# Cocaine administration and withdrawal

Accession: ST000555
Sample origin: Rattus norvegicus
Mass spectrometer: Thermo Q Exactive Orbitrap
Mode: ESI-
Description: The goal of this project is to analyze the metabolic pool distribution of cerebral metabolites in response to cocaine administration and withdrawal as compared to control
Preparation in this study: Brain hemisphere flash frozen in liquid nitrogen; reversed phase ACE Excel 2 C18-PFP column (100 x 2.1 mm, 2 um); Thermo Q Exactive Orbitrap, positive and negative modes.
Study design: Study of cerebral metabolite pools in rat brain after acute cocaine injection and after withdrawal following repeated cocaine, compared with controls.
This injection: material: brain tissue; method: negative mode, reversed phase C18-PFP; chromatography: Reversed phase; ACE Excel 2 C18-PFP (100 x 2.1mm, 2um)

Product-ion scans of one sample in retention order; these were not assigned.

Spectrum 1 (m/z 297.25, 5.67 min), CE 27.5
{[279.30,1000]; [297.25,505]; [280.26,237]; [253.19,113]; [204.09,41]; [241.02,37]; [225.21,33]; [251.55,30]; [96.78,24]; [237.50,22]}

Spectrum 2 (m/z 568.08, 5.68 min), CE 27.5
{[407.25,1000]; [433.28,25]}

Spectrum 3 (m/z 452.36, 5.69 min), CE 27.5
{[255.24,1000]; [256.20,120]; [195.98,25]}

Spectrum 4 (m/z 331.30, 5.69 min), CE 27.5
{[313.27,1000]; [314.24,243]; [331.28,43]}

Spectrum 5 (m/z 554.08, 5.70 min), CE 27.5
{[407.30,1000]; [433.29,37]}

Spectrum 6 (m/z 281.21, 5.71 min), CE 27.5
{[281.24,1000]; [263.29,919]; [262.22,243]; [264.28,238]; [80.95,57]; [235.97,54]; [249.12,48]; [245.53,46]; [244.24,38]; [261.40,32]; [260.38,31]; [169.44,30]; [139.35,26]; [127.08,25]; [253.09,25]; [113.00,23]; [190.36,20]}

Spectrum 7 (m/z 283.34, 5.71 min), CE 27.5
{[283.35,1000]; [265.32,788]; [264.44,224]; [266.43,175]; [239.18,118]; [217.36,83]; [251.14,82]; [198.93,78]; [255.37,67]; [212.06,58]; [189.44,56]; [174.23,52]; [211.01,52]; [220.20,47]; [236.42,44]; [97.05,42]; [229.34,41]; [281.63,39]; [185.46,35]; [190.14,26]; [147.14,26]; [175.22,26]}

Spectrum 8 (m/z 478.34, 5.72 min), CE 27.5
{[281.29,1000]; [282.27,46]}

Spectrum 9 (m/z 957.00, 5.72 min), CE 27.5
{[478.29,1000]; [281.26,109]}

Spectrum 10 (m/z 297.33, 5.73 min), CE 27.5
{[279.26,1000]; [297.26,461]; [280.34,400]; [189.10,69]; [228.12,67]; [173.21,61]; [253.08,48]; [255.14,44]; [171.19,44]; [161.16,39]; [187.04,34]; [174.16,31]; [240.23,25]; [160.09,24]; [229.01,21]}

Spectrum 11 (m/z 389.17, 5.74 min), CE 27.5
{[297.16,1000]; [315.16,920]; [271.28,38]}

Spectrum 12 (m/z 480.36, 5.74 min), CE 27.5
{[282.28,1000]; [281.38,451]; [283.21,126]}

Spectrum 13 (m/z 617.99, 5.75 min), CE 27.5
{[599.63,1000]; [543.35,493]; [197.11,433]; [600.59,248]; [449.28,235]; [499.43,201]; [318.28,170]; [618.37,161]; [586.64,153]; [241.20,151]; [515.48,146]; [282.32,141]; [301.85,137]; [590.70,127]; [497.57,126]; [180.10,125]; [478.27,120]; [539.88,114]; [516.39,113]; [598.50,111]; [198.31,109]; [500.17,109]}

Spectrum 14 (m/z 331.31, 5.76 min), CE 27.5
{[313.27,1000]; [314.27,226]; [331.26,46]}

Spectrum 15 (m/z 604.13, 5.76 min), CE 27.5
{[457.17,1000]; [542.37,605]; [483.23,133]; [541.66,62]; [285.27,23]}

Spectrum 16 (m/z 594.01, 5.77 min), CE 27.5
{[562.64,1000]; [364.34,641]; [392.44,472]; [339.38,392]; [563.65,360]; [560.63,342]; [367.46,316]; [338.36,303]; [366.45,228]; [561.71,164]; [365.33,147]; [380.33,138]; [408.42,104]; [393.46,98]; [564.70,96]; [544.72,89]; [340.35,81]; [321.31,71]; [336.39,69]; [574.68,69]; [545.90,68]; [575.38,62]}

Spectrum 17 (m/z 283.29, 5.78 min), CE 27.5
{[265.13,1000]; [174.05,691]; [199.15,289]; [266.15,231]; [187.15,230]; [135.05,152]; [82.98,150]; [189.14,120]; [263.04,108]; [109.05,79]; [161.09,79]; [159.05,71]; [163.06,71]; [213.86,66]; [200.15,56]; [155.07,55]; [227.12,55]; [255.24,54]; [175.17,53]; [185.11,51]; [203.12,49]; [281.20,43]}

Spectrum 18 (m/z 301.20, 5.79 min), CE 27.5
{[257.25,1000]; [203.23,59]; [283.22,35]}

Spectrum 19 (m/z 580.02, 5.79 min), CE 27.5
{[433.21,1000]; [459.22,57]; [518.36,49]}

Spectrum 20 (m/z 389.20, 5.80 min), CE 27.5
{[297.19,1000]; [315.12,818]; [271.28,27]}

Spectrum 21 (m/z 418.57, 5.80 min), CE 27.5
{[402.36,1000]; [385.24,663]; [327.31,519]; [311.21,301]; [343.21,301]; [401.31,295]; [325.16,257]; [386.33,257]; [399.40,147]; [221.13,143]; [387.34,138]; [403.36,134]; [150.04,132]; [149.00,125]; [344.18,124]; [301.46,116]; [285.30,115]; [312.33,90]; [191.03,90]; [373.41,74]; [326.42,62]; [400.31,59]}

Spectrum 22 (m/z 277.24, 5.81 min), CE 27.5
{[233.13,1000]; [259.21,316]; [234.19,67]; [179.14,55]; [275.26,54]; [257.19,43]; [260.33,40]; [205.22,23]; [258.17,21]}

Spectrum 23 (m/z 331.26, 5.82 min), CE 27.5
{[313.25,1000]; [314.29,194]; [331.24,46]}

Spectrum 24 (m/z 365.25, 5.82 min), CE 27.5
{[273.15,1000]; [291.16,784]}

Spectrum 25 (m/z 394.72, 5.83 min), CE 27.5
{[338.26,1000]; [377.12,511]; [380.23,288]; [366.47,219]; [351.32,194]; [303.34,187]; [365.46,179]; [337.59,133]; [394.36,116]; [352.27,111]; [242.25,110]; [302.56,99]; [339.39,99]; [309.26,99]; [165.14,96]; [363.30,95]; [263.25,90]; [367.25,86]; [362.13,85]; [354.49,73]; [319.29,71]; [375.30,70]}

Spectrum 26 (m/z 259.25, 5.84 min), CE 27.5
{[239.14,1000]; [82.95,533]; [231.13,435]; [109.05,365]; [96.98,359]; [159.02,305]; [240.18,271]; [241.24,238]; [203.19,211]; [123.09,206]; [146.07,194]; [163.11,185]; [80.95,163]; [149.05,153]; [95.11,147]; [175.17,122]; [173.10,112]; [255.22,107]; [232.12,100]; [257.20,92]; [160.12,69]; [174.01,49]}

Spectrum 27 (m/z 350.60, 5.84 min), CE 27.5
{[233.15,1000]; [335.25,705]; [336.22,479]; [259.16,268]; [277.28,115]; [330.50,110]; [317.33,70]; [275.23,59]; [231.15,57]; [319.30,38]; [323.29,33]; [321.37,31]; [308.09,27]; [347.34,25]; [305.00,25]; [331.28,23]; [311.42,21]; [270.39,20]; [307.05,20]}

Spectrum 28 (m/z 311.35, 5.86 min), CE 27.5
{[293.39,1000]; [294.39,175]; [182.98,167]; [311.30,136]; [291.63,42]; [269.16,34]; [292.73,34]; [183.98,32]; [198.17,29]; [281.47,21]}

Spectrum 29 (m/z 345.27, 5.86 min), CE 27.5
{[313.31,1000]; [314.29,126]; [331.25,31]}

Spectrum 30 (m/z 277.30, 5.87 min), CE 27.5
{[233.22,1000]; [259.12,274]; [179.10,61]; [260.23,30]; [205.16,22]; [234.32,22]; [275.18,20]}

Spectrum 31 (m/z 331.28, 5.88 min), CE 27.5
{[313.29,1000]; [314.26,219]; [331.30,47]}

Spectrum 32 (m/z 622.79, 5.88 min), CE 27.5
{[279.32,1000]; [359.39,785]; [460.33,531]; [267.23,465]; [461.20,464]; [223.14,445]; [285.23,430]; [603.47,342]; [545.17,302]; [341.19,299]; [286.32,253]; [253.14,222]; [590.75,209]; [604.88,206]; [589.48,201]; [315.21,194]; [255.37,188]; [546.53,162]; [578.52,154]; [575.49,153]; [559.50,143]; [459.08,141]}

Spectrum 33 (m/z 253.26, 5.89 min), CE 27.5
{[253.12,1000]; [235.18,190]; [236.22,22]; [176.95,14]; [208.94,14]; [207.07,11]; [94.84,10]; [204.94,8]; [183.14,7]; [217.24,7]; [239.07,7]}

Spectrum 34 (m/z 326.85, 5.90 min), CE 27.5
{[283.32,1000]; [309.30,607]; [184.01,217]; [183.04,163]; [282.60,122]; [295.45,91]; [308.67,84]; [281.34,82]; [325.25,64]; [267.19,53]; [184.91,53]; [310.48,47]; [197.03,47]; [291.33,46]; [293.99,43]; [211.59,38]; [191.34,35]; [312.44,31]; [229.03,27]; [327.08,26]; [224.22,25]; [199.11,24]}

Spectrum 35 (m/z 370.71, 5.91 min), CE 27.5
{[354.35,1000]; [352.35,872]; [312.17,686]; [353.23,676]; [326.35,585]; [313.22,430]; [253.28,387]; [327.31,294]; [311.36,287]; [325.44,207]; [255.09,200]; [355.34,190]; [297.25,163]; [336.09,145]; [254.21,139]; [350.08,135]; [341.44,124]; [337.27,96]; [351.29,95]; [323.41,80]; [315.25,79]; [200.02,72]}

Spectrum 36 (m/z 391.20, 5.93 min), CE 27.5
{[299.16,1000]; [317.18,363]}

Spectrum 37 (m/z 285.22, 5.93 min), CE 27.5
{[267.13,1000]; [174.03,900]; [268.28,202]; [201.09,178]; [189.07,109]; [159.10,98]; [265.23,95]; [160.96,73]; [123.07,58]; [175.17,45]; [149.12,42]; [255.25,41]; [137.12,41]; [239.30,39]; [83.00,38]; [229.36,37]; [163.18,34]; [181.15,33]; [205.17,31]; [283.40,31]; [243.22,28]; [257.26,26]}

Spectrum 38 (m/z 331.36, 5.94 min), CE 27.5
{[313.34,1000]; [314.28,152]; [331.33,27]}

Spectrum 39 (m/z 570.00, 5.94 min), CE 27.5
{[409.19,1000]; [435.34,28]}

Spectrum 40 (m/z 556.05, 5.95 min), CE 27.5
{[409.20,1000]; [435.21,50]}

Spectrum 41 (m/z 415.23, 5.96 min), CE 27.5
{[323.16,1000]; [341.11,978]; [400.33,415]; [297.34,109]; [148.94,78]}

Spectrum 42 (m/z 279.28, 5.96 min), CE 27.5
{[261.18,1000]; [262.35,215]; [259.22,48]; [279.22,30]}

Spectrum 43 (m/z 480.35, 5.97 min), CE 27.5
{[409.38,1000]; [424.34,670]; [425.27,103]; [423.48,93]; [408.32,92]; [437.44,46]; [421.43,29]}

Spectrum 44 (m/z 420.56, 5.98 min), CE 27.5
{[327.37,1000]; [387.31,721]; [392.48,471]; [363.10,399]; [364.18,392]; [361.47,377]; [401.45,375]; [378.49,358]; [345.25,346]; [405.28,331]; [347.29,330]; [348.42,323]; [404.37,292]; [285.13,292]; [388.39,272]; [390.36,271]; [402.54,267]; [313.38,252]; [391.16,233]; [403.51,223]; [420.33,220]; [406.32,205]}

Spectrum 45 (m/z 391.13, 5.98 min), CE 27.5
{[299.22,1000]; [317.18,440]; [273.33,22]}

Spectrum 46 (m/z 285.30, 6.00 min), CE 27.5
{[267.28,1000]; [174.02,924]; [268.38,205]; [201.18,196]; [266.66,113]; [265.33,104]; [189.10,94]; [173.39,83]; [159.05,79]; [175.19,75]; [161.14,69]; [82.96,66]; [137.16,50]; [149.07,48]; [122.98,47]; [199.16,44]; [135.06,34]; [109.01,33]; [283.37,29]; [255.14,29]; [256.43,28]; [257.32,27]}

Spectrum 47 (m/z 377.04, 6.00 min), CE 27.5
{[259.28,1000]; [303.14,911]; [285.19,248]}

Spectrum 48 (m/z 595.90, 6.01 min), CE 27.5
{[505.44,1000]; [564.62,833]; [463.31,775]; [366.72,260]; [506.26,248]; [367.74,236]; [563.43,220]; [562.45,209]; [394.55,184]; [368.60,124]; [339.44,108]; [595.70,105]; [493.21,98]; [393.46,92]; [579.61,92]; [546.61,88]; [336.50,86]; [409.61,85]; [365.42,84]; [565.74,81]; [538.79,79]; [392.52,77]}

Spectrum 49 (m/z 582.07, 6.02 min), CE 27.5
{[435.25,1000]; [461.25,44]}

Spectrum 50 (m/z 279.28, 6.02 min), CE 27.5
{[261.20,1000]; [262.27,263]; [259.24,76]; [243.30,24]}

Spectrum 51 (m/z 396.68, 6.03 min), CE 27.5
{[369.41,1000]; [378.88,826]; [396.50,754]; [353.17,712]; [367.65,709]; [366.27,448]; [377.54,443]; [279.27,432]; [351.34,407]; [368.48,333]; [379.91,333]; [363.44,243]; [338.53,229]; [354.60,176]; [370.09,164]; [341.11,142]; [309.10,101]; [355.29,89]; [322.14,86]; [339.16,82]; [286.82,81]; [299.53,78]}

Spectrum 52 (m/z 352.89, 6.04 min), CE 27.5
{[337.28,1000]; [336.17,982]; [279.11,509]; [338.27,395]; [325.30,380]; [347.35,258]; [341.42,251]; [235.46,246]; [309.22,236]; [110.91,165]; [261.42,148]; [324.23,145]; [323.02,112]; [310.24,111]; [334.35,92]; [281.22,91]; [339.31,77]; [292.48,77]; [291.48,73]; [225.24,73]; [320.14,60]; [265.18,51]}

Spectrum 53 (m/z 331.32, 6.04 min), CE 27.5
{[313.33,1000]; [314.24,207]; [331.31,39]}

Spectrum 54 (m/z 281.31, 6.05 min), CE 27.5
{[262.26,1000]; [263.33,161]; [281.39,85]; [260.13,58]; [244.29,30]}

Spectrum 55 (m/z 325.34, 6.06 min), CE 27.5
{[307.36,1000]; [182.91,646]; [306.72,240]; [297.29,229]; [308.55,185]; [325.36,171]; [184.07,138]; [281.20,95]; [298.22,83]; [279.26,70]; [261.37,65]; [211.91,44]; [287.90,40]; [198.23,36]; [252.96,29]; [203.21,26]; [197.01,24]; [294.50,23]}

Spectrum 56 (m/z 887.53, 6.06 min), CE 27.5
{[581.35,1000]; [283.26,592]; [419.23,564]; [603.36,219]; [305.23,206]; [599.35,196]; [582.36,171]; [297.18,113]; [420.30,89]; [284.34,83]; [441.30,80]; [600.32,77]; [604.26,45]; [306.28,32]}

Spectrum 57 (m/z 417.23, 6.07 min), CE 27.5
{[343.25,1000]; [325.22,425]}

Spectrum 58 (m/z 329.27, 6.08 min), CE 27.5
{[285.25,1000]; [311.22,93]; [231.26,77]; [251.25,33]}

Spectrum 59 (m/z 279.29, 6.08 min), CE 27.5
{[261.19,1000]; [262.32,102]; [259.25,58]; [243.30,28]}

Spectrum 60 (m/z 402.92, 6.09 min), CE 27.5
{[387.26,1000]; [313.24,941]; [285.31,557]; [329.28,406]; [311.25,154]; [148.86,92]; [388.35,50]; [328.62,38]; [358.14,28]; [385.42,22]; [331.38,21]}

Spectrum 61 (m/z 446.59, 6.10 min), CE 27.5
{[313.28,1000]; [415.31,323]; [314.26,193]; [427.34,102]; [416.30,93]; [191.03,89]; [315.39,50]; [428.45,45]; [295.27,45]; [417.47,38]; [331.27,31]; [281.25,27]}

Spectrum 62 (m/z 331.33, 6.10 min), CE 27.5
{[313.22,1000]; [314.29,251]; [331.22,51]}

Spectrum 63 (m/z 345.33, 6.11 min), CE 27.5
{[313.27,1000]; [314.27,201]; [331.25,50]}
